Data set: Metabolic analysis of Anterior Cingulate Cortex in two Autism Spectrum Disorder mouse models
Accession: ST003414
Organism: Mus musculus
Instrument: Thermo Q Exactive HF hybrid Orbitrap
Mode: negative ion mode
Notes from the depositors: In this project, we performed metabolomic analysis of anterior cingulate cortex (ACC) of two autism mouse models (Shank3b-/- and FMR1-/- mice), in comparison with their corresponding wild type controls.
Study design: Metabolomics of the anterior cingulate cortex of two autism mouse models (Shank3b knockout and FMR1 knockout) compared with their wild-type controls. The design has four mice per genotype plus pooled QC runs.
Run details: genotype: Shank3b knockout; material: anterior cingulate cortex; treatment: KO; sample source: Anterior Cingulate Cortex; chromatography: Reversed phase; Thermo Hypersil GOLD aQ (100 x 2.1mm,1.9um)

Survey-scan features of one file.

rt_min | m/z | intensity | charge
13.09 | 215.1658 | 1.2e5 | -
13.09 | 415.2616 | 1.1e5 | -
13.10 | 144.0334 | 2.1e5 | -
13.10 | 337.2395 | 1.2e5 | -
13.10 | 195.1395 | 1.1e5 | -
13.10 | 285.2079 | 5.9e5 | -
13.10 | 311.1332 | 3.0e5 | -
13.11 | 115.9166 | 1.5e5 | -
13.11 | 116.9069 | 1.4e5 | -
13.12 | 336.2270 | 2.0e5 | -
13.12 | 115.8994 | 2.9e5 | -
13.13 | 374.2921 | 3.0e5 | -
13.13 | 355.1957 | 3.6e5 | 1
13.15 | 115.9161 | 1.5e5 | -
13.16 | 162.9312 | 2.7e5 | -
13.16 | 309.2081 | 1.8e5 | -
13.16 | 287.2234 | 1.6e5 | -
13.16 | 313.0794 | 1.3e6 | -
13.16 | 243.1971 | 6.5e5 | 1
13.16 | 297.0480 | 5.3e5 | -
13.17 | 314.0789 | 2.6e5 | -
13.17 | 315.0759 | 1.7e5 | -
13.17 | 298.0474 | 1.1e5 | -
13.17 | 177.0560 | 5.1e5 | -
13.18 | 260.0459 | 6.5e5 | -
13.19 | 383.2209 | 2.4e5 | -
13.20 | 197.1551 | 8.1e5 | 1
13.21 | 303.1824 | 1.2e5 | -
13.21 | 384.3128 | 7.2e5 | 1
13.21 | 115.9438 | 3.3e5 | 1
13.21 | 321.0582 | 1.9e5 | -
13.22 | 307.1593 | 1.2e5 | -
13.22 | 257.2128 | 1.2e5 | -
13.23 | 221.0237 | 1.2e6 | -
13.23 | 255.1972 | 3.8e5 | 1
13.23 | 325.1694 | 1.6e5 | -
13.23 | 265.0307 | 4.6e5 | -
13.23 | 292.2291 | 4.3e5 | -
13.23 | 345.1506 | 2.0e5 | 1
13.23 | 350.0527 | 1.6e5 | -
13.24 | 115.8993 | 3.2e5 | -
13.24 | 335.1914 | 2.1e5 | -
13.24 | 160.8993 | 1.0e5 | -
13.25 | 381.0786 | 1.2e5 | -
13.25 | 349.0565 | 1.5e5 | -
13.25 | 116.9528 | 1.3e5 | -
13.26 | 308.0414 | 2.4e5 | -
13.26 | 330.2083 | 1.9e5 | 1
13.26 | 129.0215 | 1.2e5 | -
13.27 | 229.1815 | 2.6e5 | -
13.27 | 325.2392 | 1.5e5 | -
13.27 | 115.9172 | 1.3e5 | -
13.28 | 312.2554 | 1.5e5 | -
13.28 | 115.9163 | 1.5e5 | -
13.29 | 296.2237 | 2.7e5 | -
13.29 | 383.2208 | 2.6e5 | -
13.30 | 223.0195 | 2.0e5 | -
13.30 | 538.2590 | 1.8e5 | -
13.30 | 331.0459 | 1.5e5 | -
13.30 | 279.1972 | 1.4e5 | -
13.30 | 303.0569 | 1.3e5 | -
13.30 | 381.0860 | 1.1e5 | -
13.31 | 285.2079 | 1.2e6 | 1
13.31 | 374.2921 | 3.6e5 | 1
13.31 | 372.2764 | 3.3e5 | 1
13.31 | 256.1925 | 1.7e5 | -
13.31 | 297.2079 | 1.2e5 | -
13.31 | 305.0496 | 1.1e6 | -
13.31 | 177.0167 | 2.1e5 | -
13.31 | 283.1380 | 1.9e5 | -
13.31 | 341.1801 | 1.6e5 | -
13.31 | 415.2616 | 1.4e5 | -
13.31 | 301.2181 | 1.1e5 | -
13.32 | 319.2287 | 8.5e5 | 1
13.32 | 369.1958 | 1.0e5 | -
13.34 | 287.2235 | 1.1e6 | 1
13.34 | 247.1708 | 2.6e5 | -
13.34 | 352.2499 | 2.1e5 | 1
13.35 | 386.3286 | 3.9e5 | 1
13.35 | 395.1544 | 1.0e5 | -
13.36 | 335.2235 | 1.1e6 | 1
13.37 | 307.0424 | 9.7e5 | -
13.37 | 540.2745 | 3.4e5 | -
13.37 | 598.3473 | 3.3e5 | 1
13.37 | 115.8993 | 3.1e5 | -
13.37 | 516.2742 | 1.3e5 | -
13.37 | 381.2374 | 1.2e5 | -
13.37 | 267.1971 | 3.2e5 | 1
13.37 | 197.0228 | 2.0e5 | -
13.37 | 257.2129 | 1.7e5 | -
13.38 | 264.0344 | 6.3e5 | -
13.38 | 309.0379 | 1.5e5 | -
13.38 | 175.0632 | 1.1e5 | -
13.38 | 291.1973 | 1.0e5 | -
13.39 | 294.2163 | 2.4e5 | -
13.39 | 116.9514 | 1.9e5 | -
13.39 | 332.0425 | 1.5e5 | -
13.39 | 281.2128 | 1.4e5 | -
13.39 | 333.1539 | 1.0e5 | -
13.40 | 115.9433 | 3.2e5 | -
13.40 | 541.2780 | 1.1e5 | -
13.41 | 289.0320 | 1.7e5 | -
13.42 | 307.2287 | 2.1e5 | -
13.42 | 401.3029 | 1.9e5 | -
13.42 | 363.2546 | 1.8e5 | -
13.43 | 255.1971 | 4.3e5 | 1
13.45 | 301.2181 | 8.1e5 | 1
13.45 | 219.1396 | 1.2e5 | -
13.45 | 115.9172 | 1.2e5 | -
13.46 | 304.0533 | 5.1e5 | -
13.47 | 293.1801 | 3.1e5 | -
13.47 | 115.9235 | 2.8e5 | -
13.47 | 367.1626 | 2.4e5 | -
13.47 | 116.9309 | 1.4e5 | -
13.48 | 271.2284 | 1.2e6 | 1
13.48 | 391.2864 | 1.3e5 | -
13.48 | 333.2081 | 2.8e5 | 1
13.48 | 325.1492 | 2.0e5 | -
13.48 | 381.3424 | 1.4e5 | -
13.49 | 291.1644 | 5.1e5 | 1
13.49 | 287.2235 | 1.5e5 | -
13.49 | 457.3194 | 1.3e5 | -
13.49 | 363.1858 | 1.1e5 | -
13.49 | 391.0897 | 1.1e5 | -
13.49 | 230.1556 | 1.1e5 | -
13.50 | 115.8981 | 3.4e5 | -
13.50 | 361.2061 | 1.9e5 | -
13.50 | 116.9056 | 1.7e5 | -
13.50 | 159.0454 | 1.2e5 | -
13.52 | 383.2207 | 4.0e5 | -
13.52 | 429.2769 | 3.2e5 | 1
13.52 | 115.9164 | 1.5e5 | -
13.52 | 320.0615 | 3.2e5 | -
13.52 | 287.0388 | 2.0e5 | -
13.52 | 167.1083 | 1.5e5 | -
13.54 | 492.2743 | 1.4e5 | 1
13.54 | 325.2181 | 1.2e5 | -
13.54 | 247.1708 | 1.2e5 | -
13.54 | 359.2234 | 2.3e5 | 1
13.54 | 381.3532 | 2.0e5 | -
13.54 | 357.2760 | 1.7e5 | -
13.54 | 223.2073 | 1.3e5 | -
13.55 | 115.8993 | 3.2e5 | -
13.55 | 309.1749 | 2.3e5 | -
13.55 | 381.0856 | 2.0e5 | -
13.55 | 341.2513 | 1.3e5 | -
13.56 | 223.1709 | 7.3e5 | 1
13.56 | 257.2128 | 3.8e5 | 1
13.56 | 229.1815 | 1.1e5 | -
13.57 | 115.9435 | 3.4e5 | -
13.57 | 116.9517 | 1.6e5 | -
13.57 | 279.1971 | 1.1e5 | -
13.57 | 348.2762 | 1.2e5 | -
13.58 | 301.2180 | 1.3e6 | 1
13.58 | 363.2354 | 8.3e5 | 1
13.58 | 419.1542 | 6.2e5 | 1
13.58 | 401.2317 | 3.5e5 | 1
13.58 | 362.2392 | 2.5e5 | -
13.58 | 436.1675 | 2.4e5 | 1
13.58 | 435.1698 | 1.8e5 | -
13.58 | 257.2280 | 1.3e5 | -
13.58 | 447.2550 | 1.2e5 | -
13.60 | 317.2130 | 9.8e5 | 1
13.60 | 494.2904 | 3.0e5 | -
13.60 | 396.1859 | 1.6e5 | -
13.60 | 315.1972 | 1.5e5 | -
13.60 | 440.1929 | 1.4e5 | -
13.61 | 296.2601 | 7.7e5 | 1
13.61 | 267.1971 | 7.6e5 | 1
13.61 | 496.1113 | 2.6e5 | 1
13.61 | 116.9071 | 1.4e5 | -
13.62 | 395.1540 | 1.4e5 | -
13.64 | 221.1553 | 5.1e5 | 1
13.64 | 287.2236 | 3.0e5 | -
13.64 | 162.9401 | 1.5e5 | -
13.64 | 355.1956 | 1.1e5 | -
13.64 | 363.0797 | 3.3e5 | -
13.64 | 347.1517 | 2.1e5 | -
13.64 | 596.3582 | 1.3e5 | -
13.64 | 394.0198 | 1.2e5 | -
13.64 | 290.0310 | 1.0e5 | -
13.66 | 521.3710 | 1.2e6 | 1
13.66 | 211.1708 | 6.9e5 | 1
13.66 | 281.1741 | 5.8e5 | 1
13.66 | 321.2442 | 5.7e5 | -
13.66 | 376.1307 | 4.1e5 | -
13.66 | 375.1331 | 3.8e5 | -
13.66 | 820.3605 | 3.4e5 | 2
13.66 | 235.1711 | 3.3e5 | -
13.66 | 471.3354 | 2.6e5 | 1
13.66 | 309.1539 | 2.5e5 | -
13.66 | 196.0265 | 2.4e5 | -
13.66 | 305.1956 | 2.3e5 | -
13.66 | 299.0960 | 2.3e5 | -
13.66 | 261.1884 | 2.0e5 | -
13.66 | 377.1293 | 1.7e5 | -
13.66 | 357.2079 | 1.3e5 | -
13.66 | 395.0848 | 1.2e5 | -
13.67 | 299.2234 | 2.9e5 | -
13.67 | 288.0352 | 2.5e5 | -
13.67 | 278.0499 | 2.1e5 | -
13.67 | 386.1650 | 1.3e5 | -
13.67 | 341.2128 | 1.2e5 | -
13.68 | 237.1867 | 5.5e5 | -
13.68 | 393.1784 | 3.1e5 | -
13.68 | 455.3038 | 1.4e5 | -
13.68 | 241.2180 | 1.2e5 | -
13.68 | 742.4366 | 1.0e5 | -
13.70 | 255.1972 | 8.7e5 | -
13.70 | 311.2236 | 6.4e5 | 1
13.70 | 397.1698 | 1.6e5 | -
13.70 | 619.4453 | 1.3e5 | -
13.70 | 663.3125 | 1.2e5 | -
13.70 | 379.2473 | 1.2e5 | -
13.71 | 294.2446 | 1.3e6 | 1
13.71 | 354.2657 | 1.2e6 | 1
13.71 | 285.2442 | 6.3e5 | -
13.71 | 115.9257 | 1.9e5 | -
13.71 | 313.1487 | 1.7e5 | -
13.74 | 222.0230 | 2.4e5 | -
13.74 | 327.1644 | 2.1e5 | -
13.74 | 322.2476 | 1.2e5 | -
13.74 | 389.2011 | 1.0e5 | -
13.74 | 309.1749 | 2.6e5 | -
13.74 | 439.3437 | 1.6e5 | -
13.76 | 343.2286 | 1.3e6 | 1
13.76 | 165.0413 | 1.1e6 | -
13.76 | 149.0100 | 7.9e5 | -
13.76 | 278.2495 | 4.2e5 | 1
13.76 | 115.8997 | 2.7e5 | -
13.76 | 315.2547 | 2.6e5 | -
13.77 | 257.2127 | 1.1e6 | 1
13.77 | 357.2848 | 7.5e5 | 1
13.79 | 163.0403 | 4.4e5 | -
13.79 | 654.4213 | 3.7e5 | 1
13.79 | 429.2766 | 3.0e5 | 1
13.79 | 540.3778 | 1.5e5 | -
13.80 | 640.4053 | 1.7e5 | -
13.80 | 297.0479 | 1.6e5 | -
13.82 | 345.2442 | 3.3e5 | -
13.82 | 287.2235 | 2.9e5 | -
13.82 | 115.9162 | 1.5e5 | -
13.82 | 116.9059 | 1.5e5 | -
13.82 | 324.2019 | 1.2e5 | -
13.83 | 130.0177 | 4.6e5 | -
13.83 | 310.2395 | 3.4e5 | -
13.83 | 537.6661 | 3.2e5 | 2
13.83 | 291.1973 | 1.9e5 | -
13.83 | 264.1974 | 1.2e5 | -
13.85 | 234.1505 | 3.4e5 | -
13.85 | 526.3623 | 1.1e5 | -
13.85 | 358.2970 | 1.1e5 | -
13.86 | 525.6665 | 4.3e5 | 2
13.86 | 323.2599 | 2.7e5 | -
13.86 | 151.0203 | 2.7e5 | -
13.86 | 381.2367 | 2.1e5 | -
13.86 | 116.9309 | 2.0e5 | -
13.86 | 446.2410 | 1.1e5 | -
13.87 | 301.2180 | 3.3e5 | -
13.87 | 237.1866 | 2.7e5 | -
13.87 | 398.2674 | 1.9e5 | -
13.87 | 279.1642 | 1.3e5 | -
13.88 | 1418.8613 | 1.2e5 | 3
13.88 | 383.1393 | 1.1e5 | -
13.88 | 538.2587 | 1.1e5 | -
13.88 | 251.9863 | 1.0e5 | -
13.89 | 293.2131 | 9.3e5 | 1
13.89 | 381.0749 | 3.4e5 | -
13.89 | 307.1954 | 2.2e5 | -
13.89 | 851.0150 | 1.9e5 | -
13.89 | 851.1151 | 1.7e5 | -
13.89 | 1216.7402 | 1.6e5 | -
13.89 | 1428.5160 | 1.2e5 | -
13.89 | 1419.3617 | 1.1e5 | -
13.89 | 1071.3834 | 1.1e5 | -
13.90 | 131.0140 | 6.4e5 | -
13.90 | 945.6843 | 3.2e5 | -
13.90 | 1216.3101 | 3.0e5 | -
13.90 | 1064.2723 | 3.0e5 | -
13.90 | 1216.4548 | 2.2e5 | -
13.90 | 391.1784 | 1.8e5 | -
13.90 | 1419.0288 | 1.5e5 | -
13.90 | 1216.0237 | 1.4e5 | -
13.90 | 407.1060 | 1.2e5 | -
13.90 | 1063.6442 | 1.1e5 | -
13.92 | 347.2600 | 7.7e5 | 1
13.92 | 314.2340 | 3.6e5 | -
13.92 | 1063.8970 | 2.3e5 | 2
13.92 | 1216.5959 | 2.2e5 | -
13.92 | 945.4631 | 1.8e5 | 3
13.92 | 945.5728 | 1.7e5 | 3
13.92 | 851.2157 | 1.4e5 | -
13.93 | 1216.1693 | 2.8e5 | -
13.93 | 1064.0202 | 2.2e5 | 2
13.93 | 946.0173 | 1.7e5 | -
13.93 | 239.0342 | 1.4e5 | -
13.93 | 306.9079 | 1.0e5 | -
13.94 | 412.3189 | 2.6e5 | -
13.94 | 304.9109 | 1.2e5 | -
13.96 | 393.1725 | 5.8e5 | 1
13.96 | 381.1914 | 4.4e5 | -
13.96 | 381.0805 | 4.3e5 | -
13.96 | 517.3547 | 3.1e5 | -
13.96 | 381.3404 | 2.4e5 | -
13.96 | 427.0893 | 2.2e5 | -
13.96 | 488.1299 | 2.2e5 | -
13.96 | 487.1319 | 1.9e5 | -
13.96 | 365.1785 | 1.8e5 | -
13.96 | 633.3696 | 1.5e5 | -
13.96 | 381.1984 | 1.5e5 | -
13.96 | 475.3439 | 1.3e5 | -
13.96 | 444.0676 | 1.1e5 | -
13.97 | 341.2131 | 5.1e5 | -
13.97 | 281.2126 | 4.3e5 | -
13.97 | 645.3276 | 2.5e5 | -
13.97 | 279.1639 | 2.3e5 | -
13.97 | 440.0415 | 1.4e5 | -
13.97 | 183.0132 | 1.2e5 | -
13.97 | 442.0371 | 1.1e5 | -
13.99 | 343.2285 | 1.2e6 | 1
13.99 | 471.3350 | 3.1e5 | -
13.99 | 148.0283 | 2.3e5 | -
13.99 | 481.3006 | 2.1e5 | -
13.99 | 333.2211 | 1.1e5 | -
14.00 | 257.2127 | 8.4e5 | -
14.00 | 669.4581 | 2.9e5 | -
14.00 | 397.1695 | 2.6e5 | -
14.00 | 311.0654 | 2.4e5 | -
14.00 | 619.4452 | 1.9e5 | -
14.01 | 327.1644 | 1.2e6 | 1
14.01 | 313.2392 | 6.9e5 | -
14.01 | 535.3870 | 2.1e5 | -
14.01 | 381.2514 | 2.0e5 | -
14.01 | 323.1980 | 1.9e5 | -
14.01 | 507.1355 | 1.1e5 | -
14.01 | 916.4715 | 1.1e5 | -
14.03 | 323.1719 | 1.3e6 | 1
14.03 | 283.2284 | 7.2e5 | -
14.03 | 263.2021 | 4.5e5 | -
14.03 | 284.2237 | 4.0e5 | -
14.03 | 315.2549 | 3.7e5 | -
14.03 | 375.0947 | 3.5e5 | -
14.03 | 369.1380 | 3.4e5 | -
14.03 | 630.3887 | 2.9e5 | -
14.03 | 238.0379 | 1.6e5 | -
14.03 | 115.9163 | 1.5e5 | -
14.04 | 591.4134 | 2.8e5 | -
14.04 | 445.1741 | 1.4e5 | -
14.04 | 436.2052 | 1.1e5 | -
14.06 | 381.2370 | 3.7e5 | -
14.06 | 305.1801 | 2.8e5 | -
14.06 | 383.1935 | 2.7e5 | -
14.06 | 566.2537 | 2.3e5 | -
14.06 | 235.1709 | 1.5e5 | -
14.08 | 301.1668 | 1.2e6 | -
14.08 | 421.2270 | 7.7e5 | -
14.08 | 666.0617 | 4.1e5 | 1
14.08 | 361.1880 | 3.2e5 | -
14.08 | 115.8995 | 2.8e5 | -
14.09 | 498.1537 | 9.1e5 | 1
14.09 | 287.2235 | 8.2e5 | -
14.09 | 321.2208 | 7.3e5 | -
14.09 | 149.0246 | 3.1e5 | -
14.11 | 325.2754 | 3.2e5 | -
14.11 | 371.3173 | 1.5e5 | -
14.11 | 501.6661 | 1.5e5 | -
14.11 | 165.8378 | 1.2e5 | -
14.12 | 360.2223 | 7.4e5 | 1
14.12 | 321.2108 | 5.7e5 | -
14.12 | 322.2760 | 1.7e5 | -
14.12 | 571.2898 | 1.7e5 | -
14.12 | 382.2965 | 1.6e5 | -
14.12 | 163.8408 | 1.4e5 | -
14.14 | 319.1955 | 1.2e6 | -
14.14 | 541.1792 | 5.9e5 | -
14.14 | 367.2860 | 1.9e5 | -
14.14 | 381.1769 | 1.9e5 | -
14.14 | 856.5728 | 1.6e5 | -
14.14 | 384.2764 | 1.6e5 | -
14.14 | 324.2918 | 1.6e5 | -
14.14 | 381.2595 | 1.5e5 | -
14.15 | 384.3126 | 4.5e5 | -
14.15 | 419.1223 | 2.5e5 | -
14.15 | 115.9260 | 1.7e5 | -
14.15 | 385.2170 | 1.2e5 | -
14.17 | 319.2286 | 6.5e5 | -
14.17 | 331.2500 | 4.7e5 | -
14.17 | 403.1961 | 2.3e5 | -
14.17 | 532.2584 | 1.3e5 | -
14.17 | 917.9810 | 1.1e5 | -
14.18 | 337.1861 | 6.3e5 | -
14.18 | 629.2323 | 2.3e5 | -
14.18 | 386.1516 | 1.7e5 | -
14.18 | 321.1706 | 1.3e5 | -
14.18 | 843.5878 | 1.2e5 | -
14.20 | 481.2582 | 9.8e5 | -
14.20 | 283.2284 | 9.7e5 | 1
14.20 | 522.2633 | 4.0e5 | -
14.20 | 498.2634 | 2.3e5 | -
14.20 | 410.2485 | 1.1e5 | -
